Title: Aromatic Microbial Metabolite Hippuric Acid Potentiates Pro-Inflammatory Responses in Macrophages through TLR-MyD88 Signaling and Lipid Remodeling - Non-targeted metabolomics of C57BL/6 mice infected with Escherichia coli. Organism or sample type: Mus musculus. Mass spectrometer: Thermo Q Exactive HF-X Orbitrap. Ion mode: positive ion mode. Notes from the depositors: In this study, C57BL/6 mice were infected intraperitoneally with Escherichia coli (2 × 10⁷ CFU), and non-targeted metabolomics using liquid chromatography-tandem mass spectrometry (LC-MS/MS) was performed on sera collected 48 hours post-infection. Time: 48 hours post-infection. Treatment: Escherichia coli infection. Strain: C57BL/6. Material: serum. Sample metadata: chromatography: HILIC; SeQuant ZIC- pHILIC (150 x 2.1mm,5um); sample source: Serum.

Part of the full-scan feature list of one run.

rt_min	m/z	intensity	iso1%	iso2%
9.22	147.0900	8.1e5	-	-
9.22	177.1239	7.4e5	-	-
9.22	335.0500	4.3e5	-	-
9.22	126.0223	3.7e5	-	-
9.23	154.0746	6.4e6	-	-
9.23	158.1544	6.3e6	-	-
9.23	175.0718	4.6e6	-	-
9.23	155.0431	4.5e6	-	-
9.23	153.0776	3.9e6	-	-
9.25	162.0765	5.2e6	-	-
9.25	173.0813	8.2e5	-	-
9.25	148.0641	6.1e5	-	-
9.25	73.0650	4.4e5	-	-
9.25	225.1321	3.6e5	-	-
9.25	174.0879	3.1e5	-	-
9.25	460.1946	3.1e5	-	-
9.25	280.2640	2.8e5	-	-
9.27	87.0556	1.8e6	-	-
9.27	185.1851	1.7e6	-	-
9.27	116.0346	1.4e6	-	-
9.27	249.1086	1.2e6	14	-
9.27	176.1286	1.2e6	-	-
9.27	87.0444	7.1e5	-	-
9.27	177.0252	3.9e5	-	-
9.27	163.0718	2.9e5	-	-
9.27	171.0171	2.8e5	-	-
9.29	222.0800	2.6e6	11	-
9.29	134.0645	2.4e6	14	-
9.29	86.0603	1.5e6	-	-
9.29	449.9635	9.7e5	33	-
9.29	196.0808	4.1e5	-	-
9.29	66.6227	3.7e5	-	-
9.29	143.0820	3.6e5	-	-
9.29	119.0900	3.5e5	-	-
9.29	180.1024	3.4e5	-	-
9.29	134.0582	3.1e5	-	-
9.29	66.6599	2.8e5	-	-
9.31	106.0502	1.7e6	-	-
9.31	205.0534	3.3e5	-	-
9.33	600.9526	6.3e5	-	-
9.33	100.0760	5.6e5	-	-
9.33	245.1138	5.1e5	-	-
9.33	315.1591	4.1e5	-	-
9.33	163.0758	3.1e5	-	-
9.35	212.1030	7.8e5	-	-
9.35	606.9430	5.1e5	69	-
9.35	146.0817	2.9e5	-	-
9.35	313.1763	2.8e5	-	-
9.37	122.0815	6.4e6	-	-
9.37	190.1079	3.0e6	-	-
9.37	172.1336	2.4e6	-	-
9.37	212.0895	9.7e5	-	-
9.37	158.0453	8.0e5	-	-
9.37	419.3163	5.9e5	-	-
9.37	193.1341	5.3e5	-	-
9.37	206.0559	5.0e5	-	-
9.37	215.0947	4.9e5	-	-
9.37	111.0556	4.4e5	-	-
9.37	338.3422	4.3e5	-	-
9.37	565.9331	4.0e5	86	-
9.37	132.1023	3.9e5	-	-
9.37	213.1014	3.3e5	-	-
9.37	228.1963	3.0e5	-	-
9.37	101.0601	2.9e5	-	-
9.38	176.0559	5.1e6	6	-
9.38	298.0531	1.2e6	-	-
9.38	204.1348	1.1e6	-	-
9.38	53.0235	1.1e6	-	-
9.38	212.0900	1.1e6	-	-
9.38	212.1003	9.6e5	-	-
9.38	373.1645	6.1e5	-	-
9.38	102.1281	5.2e5	-	-
9.38	238.0455	4.6e5	-	-
9.38	213.0926	4.6e5	-	-
9.38	198.0378	3.5e5	-	-
9.38	185.0927	3.5e5	-	-
9.38	125.0002	3.4e5	-	-
9.40	216.0637	2.8e6	5	-
9.40	60.0447	1.7e6	-	-
9.40	163.0736	7.4e5	-	-
9.40	86.0967	4.2e5	-	-
9.40	323.1456	3.4e5	-	-
9.42	262.0512	2.8e6	-	-
9.42	195.1233	2.3e6	-	-
9.42	53.0231	1.3e6	-	-
9.42	184.0788	5.9e5	-	-
9.42	184.0691	5.4e5	-	-
9.42	184.0700	4.9e5	-	-
9.42	300.2022	2.9e5	-	-
9.42	160.0610	2.8e5	-	-
9.44	239.1395	4.6e6	-	-
9.44	285.1198	3.0e6	11	-
9.44	156.0772	1.4e6	-	-
9.44	180.0871	7.0e5	-	-
9.44	110.0716	7.0e5	-	-
9.46	227.1144	5.2e6	9	-
9.46	79.0433	1.9e6	-	-
9.46	83.0606	1.9e6	-	-
9.46	212.0897	1.0e6	-	-
9.46	172.1166	7.0e5	-	-
9.46	115.0393	4.8e5	-	-
9.46	117.0662	4.4e5	-	-
9.48	88.0396	3.2e6	-	-
9.48	60.0447	2.8e6	-	-
9.48	272.1722	1.6e6	13	-
9.48	168.0442	9.0e5	-	-
9.48	213.0953	8.0e5	-	-
9.48	204.0872	5.3e5	-	-
9.48	92.0467	3.5e5	-	-
9.48	63.0485	3.3e5	-	-
9.48	554.9091	3.3e5	102	-
9.50	384.1156	2.1e6	16	-
9.50	106.0518	4.8e5	-	-
9.52	173.0214	5.1e6	-	-
9.52	248.1610	2.9e5	-	-
9.53	138.0586	2.7e6	-	-
9.53	139.0556	2.2e6	-	-
9.53	135.0422	1.4e6	-	-
9.53	226.0384	1.0e6	-	-
9.53	278.0639	4.7e5	-	-
9.53	149.0600	2.9e5	-	-
9.53	178.0714	2.8e5	-	-
9.55	145.0499	5.5e6	5	-
9.55	205.0824	4.3e6	-	-
9.55	85.0287	1.9e6	-	-
9.55	163.0605	9.2e5	-	-
9.55	185.0426	7.3e5	-	-
9.55	329.1493	3.8e5	-	-
9.55	248.0535	3.7e5	-	-
9.55	208.0280	3.5e5	-	-
9.55	212.0712	3.1e5	-	-
9.57	149.0237	6.7e6	-	-
9.57	98.9845	5.5e6	-	-
9.57	195.0034	1.2e6	-	-
9.57	70.0654	9.1e5	-	-
9.57	231.0980	8.8e5	-	-
9.57	119.0585	6.3e5	-	-
9.57	230.9916	5.8e5	-	-
9.57	159.0727	5.8e5	-	-
9.57	176.0850	5.3e5	-	-
9.57	306.0589	4.6e5	-	-
9.57	642.9945	4.5e5	-	-
9.57	482.2472	3.1e5	-	-
9.57	187.0017	2.9e5	-	-
9.59	118.0865	5.6e6	-	-
9.59	176.1071	1.7e6	-	-
9.59	140.0111	6.8e5	-	-
9.59	642.3262	6.3e5	107	-
9.59	159.0799	5.7e5	-	-
9.59	112.0873	5.1e5	-	-
9.59	163.1333	4.0e5	-	-
9.59	142.0503	3.3e5	-	-
9.61	88.0760	4.7e6	-	-
9.61	84.0446	2.7e6	-	-
9.61	133.0975	1.2e6	-	-
9.61	190.0480	7.5e5	-	-
9.61	387.1913	5.4e5	-	-
9.61	250.9988	4.7e5	-	-
9.61	158.0928	3.8e5	-	-
9.61	489.1154	3.6e5	-	-
9.61	513.8996	3.6e5	-	-
9.61	200.1034	3.5e5	-	-
9.61	259.0929	3.0e5	-	-
9.61	69.0287	2.9e5	-	-
9.63	177.1005	2.9e6	8	-
9.63	114.0553	1.9e6	-	-
9.63	115.0869	1.4e6	-	-
9.63	351.1992	1.2e6	-	-
9.63	160.0739	6.0e5	-	-
9.63	130.0979	3.8e5	-	-
9.63	277.1165	3.1e5	-	-
9.65	198.0854	2.0e6	-	-
9.65	298.1014	7.9e5	-	-
9.65	141.0662	5.7e5	-	-
9.65	332.1932	3.7e5	-	-
9.65	188.0558	3.6e5	-	-
9.65	96.0447	3.1e5	-	-
9.67	176.1224	6.4e5	-	-
9.67	726.5313	4.1e5	-	-
9.67	231.0270	3.2e5	-	-
9.67	306.0492	2.9e5	-	-
9.68	253.0088	7.3e5	-	-
9.68	90.0916	6.9e5	-	-
9.68	176.9619	4.6e5	-	-
9.68	101.0237	4.3e5	-	-
9.68	246.1565	3.8e5	-	-
9.68	162.9981	3.4e5	-	-
9.68	212.1211	3.0e5	-	-
9.70	118.0866	6.3e6	-	-
9.70	151.0969	2.7e6	-	-
9.70	692.2716	8.2e5	-	-
9.70	735.6001	7.6e5	-	-
9.70	726.2826	6.8e5	-	-
9.70	726.4695	6.1e5	-	-
9.70	212.0907	6.1e5	-	-
9.70	305.1461	4.5e5	-	-
9.72	234.0776	2.4e6	8	-
9.72	726.1571	6.5e5	-	-
9.72	726.3446	6.1e5	-	-
9.72	240.1429	5.4e5	-	-
9.72	284.0535	4.0e5	-	-
9.72	256.1661	3.8e5	-	-
9.72	302.0641	3.0e5	-	-
9.74	59.0607	4.5e6	-	-
9.74	255.0650	9.0e5	-	-
9.74	171.0058	7.5e5	-	-
9.74	735.4125	4.3e5	62	-
9.74	188.0324	4.1e5	-	-
9.74	176.0672	3.9e5	-	-
9.74	692.1526	3.2e5	-	-
9.76	735.7261	6.0e5	-	-
9.76	192.9878	3.0e5	-	-
9.78	191.0667	9.7e5	-	-
9.78	726.0934	4.1e5	-	-
9.78	683.5595	4.1e5	-	-
9.80	212.0438	2.7e6	-	-
9.80	692.4473	9.8e5	-	-
9.80	171.0268	7.6e5	-	-
9.80	692.5068	5.0e5	-	-
9.80	726.4072	4.9e5	-	-
9.80	166.0715	4.9e5	-	-
9.80	131.0342	4.7e5	-	-
9.80	726.2199	4.6e5	-	-
9.80	277.1399	4.4e5	-	-
9.80	654.2017	3.6e5	-	-
9.80	654.0906	3.6e5	-	-
9.82	654.1459	4.5e5	-	-
9.82	653.9795	4.1e5	-	-
9.82	683.6189	3.6e5	-	-
9.82	692.6838	3.1e5	-	-
9.82	683.7368	3.0e5	-	-
9.83	692.2122	7.2e5	-	-
9.87	120.0659	1.4e6	-	-
9.87	263.0136	1.2e6	-	-
9.87	692.3895	1.1e6	-	-
9.87	271.0277	1.1e6	-	-
9.87	245.0388	9.4e5	-	-
9.87	735.6634	6.3e5	-	-
9.87	735.5379	5.5e5	-	-
9.89	61.0400	1.8e6	-	-
9.89	692.3296	6.8e5	-	-
9.89	735.4753	6.0e5	-	-
9.89	248.0425	6.0e5	-	-
9.89	653.8685	5.0e5	-	-
9.89	692.5659	3.6e5	-	-
9.91	161.1289	2.6e6	6	-
9.91	175.0831	1.8e6	-	-
9.93	653.9228	4.7e5	-	-
9.93	190.9932	4.4e5	-	-
9.93	654.2866	4.1e5	95	-
9.93	735.7890	3.8e5	-	-
9.93	692.6248	3.4e5	-	-
9.95	278.1253	9.6e5	-	-
9.95	231.0270	4.8e5	-	-
9.95	248.0535	3.5e5	-	-
9.97	262.1039	6.9e6	8	-
9.97	253.0088	6.0e5	-	-
9.97	654.0352	4.5e5	-	-
9.97	190.0504	4.1e5	-	-
9.99	149.0238	6.5e6	-	-
9.99	118.0866	5.8e6	-	-
9.99	114.0917	4.5e6	-	-
9.99	164.0744	1.1e6	-	-
9.99	399.1452	8.5e5	19	-
9.99	490.9666	2.9e5	-	-
10.01	59.0607	5.1e6	-	-
10.01	64.0161	5.8e5	-	-
10.01	308.0916	5.2e5	-	-
10.02	203.0531	1.7e6	-	-
10.02	164.0087	6.4e5	-	-
10.02	220.0042	4.4e5	-	-
10.04	142.0268	4.2e6	2	-
10.04	653.8120	4.3e5	-	-
10.04	244.0797	3.1e5	-	-
10.08	469.1067	3.9e5	-	-
10.08	324.0597	3.0e5	-	-
10.10	194.0851	6.1e6	-	-
10.10	97.0287	6.9e5	-	-
10.12	198.0978	1.4e6	-	-
10.12	223.9663	3.2e5	-	-
10.14	219.0110	1.8e6	-	-
10.14	120.0118	4.6e5	-	-
10.14	152.0711	3.4e5	-	-
10.16	278.9103	3.4e5	-	-
10.16	438.8432	3.3e5	-	-
10.16	198.0767	3.3e5	-	-
10.18	336.8947	9.4e5	-	-
10.18	416.8612	8.0e5	-	-
10.18	110.0604	3.3e5	-	-
10.19	194.0851	6.9e6	-	-
10.19	214.0914	3.7e6	-	-
10.19	256.9283	6.5e5	-	-
10.19	358.8767	3.5e5	-	-
10.19	126.0917	2.9e5	-	-
10.21	195.1233	1.8e6	-	-
10.21	152.0558	5.3e5	-	-
10.21	143.1183	3.8e5	-	-
10.21	149.0601	3.0e5	-	-
10.23	239.1395	4.1e6	-	-
10.23	109.0288	8.0e5	-	-
10.25	152.1286	2.8e6	-	-
10.25	157.0112	3.2e5	-	-
10.25	735.4746	2.7e5	-	-
10.29	427.0960	4.6e6	12	9
10.29	483.0159	2.6e6	13	39
10.29	580.9930	3.2e5	-	-
10.29	484.1175	3.1e5	-	-
10.31	276.1560	2.4e6	12	-
10.33	370.0744	1.3e6	12	8
10.33	425.9942	4.3e5	-	-
10.34	176.9621	1.1e6	-	-
10.38	118.0866	5.5e6	-	-
10.38	144.9826	1.2e6	-	-
10.38	243.0270	6.6e5	-	-
10.38	219.0058	3.8e5	-	-
10.38	261.0375	3.5e5	-	-
10.40	149.0238	5.9e6	-	-
10.40	59.0607	4.6e6	-	-
10.40	283.0194	3.8e5	-	-
10.42	212.0903	7.0e5	-	-
10.42	428.0801	4.2e5	-	-
10.46	141.1139	2.3e6	-	-
10.46	353.1350	8.5e5	19	-
10.48	290.1715	3.0e5	-	-
10.50	142.9485	5.1e5	-	-
10.52	147.0769	4.5e6	-	-
10.52	291.1305	3.4e6	9	-
10.52	405.1624	1.2e6	16	-
10.52	610.6063	3.2e5	78	-
10.53	151.0969	2.1e6	-	-
10.53	291.1195	6.7e5	-	-
10.55	59.0607	4.8e6	-	-
10.57	194.0852	5.5e6	-	-
10.57	337.1724	9.2e5	15	-
10.61	239.1396	4.0e6	-	-
10.61	177.0512	5.0e5	-	-
10.61	203.0072	2.8e5	-	-
10.71	147.0768	3.7e6	-	-
10.71	243.0270	3.3e5	-	-
10.72	194.0851	5.8e6	-	-
10.72	277.1036	5.5e6	10	-
10.72	88.0760	4.5e6	-	-
10.72	283.0195	1.6e6	-	-
10.72	242.6425	1.4e6	23	-
10.72	127.0393	1.0e6	-	-
10.72	278.0641	8.9e5	-	-
10.72	261.0376	5.5e5	-	-
10.72	207.0059	3.9e5	-	-
10.74	225.0164	1.1e6	-	-
10.74	375.1153	5.3e5	-	-
10.74	709.9361	3.2e5	-	-
10.76	521.5234	7.7e5	-	-
10.78	521.2726	1.4e6	-	-
10.80	194.0851	5.5e6	-	-
10.80	710.0789	2.9e5	-	-
10.82	59.0607	4.9e6	-	-
10.82	521.0220	1.1e6	-	-
10.82	156.9911	1.0e6	-	-
10.82	156.0772	5.9e5	-	-
10.84	305.0985	1.1e6	12	-
10.84	327.0804	4.9e5	-	-
10.84	148.0608	4.3e5	-	-
10.84	521.7741	3.1e5	-	-
10.86	171.1133	5.3e6	-	-
10.86	238.0386	3.2e5	-	-
10.86	621.4447	2.9e5	-	-
10.90	176.9717	4.4e6	-	-
10.90	192.0508	5.0e5	-	-
10.93	193.9984	2.6e6	-	-
10.93	669.0802	1.2e6	25	51
10.93	212.0898	5.5e5	-	-
10.93	187.0007	4.6e5	-	-
10.93	308.0817	3.0e5	-	-
10.93	315.1589	2.7e5	-	-
10.95	307.0838	3.7e6	21	-
10.95	613.1605	1.7e6	21	7
10.95	335.0436	4.8e5	-	-
10.97	304.1621	3.6e6	10	-
10.97	152.1285	2.8e6	-	-
10.97	276.1559	2.8e6	10	-
10.97	276.9310	3.4e5	-	-
10.97	291.0827	3.2e5	-	-
10.99	152.5848	5.3e5	-	-
10.99	254.9490	5.2e5	-	-
10.99	220.9356	3.3e5	-	-
11.01	59.0607	5.3e6	-	-
11.01	198.9537	2.8e6	-	-
11.01	212.1026	5.4e5	-	-
11.01	320.1094	3.4e5	-	-
11.01	253.9651	2.8e5	-	-
11.05	118.0866	5.9e6	-	-
11.05	172.1336	2.4e6	-	-
11.05	278.5730	5.9e5	20	-
11.05	714.2809	4.5e5	-	-
11.07	104.1072	1.1e6	-	-
11.07	176.9666	7.1e5	-	-
11.07	314.9445	5.0e5	-	-
11.07	415.9319	4.2e5	-	-
11.09	280.9942	3.1e6	11	13
11.09	652.2145	2.9e5	-	-
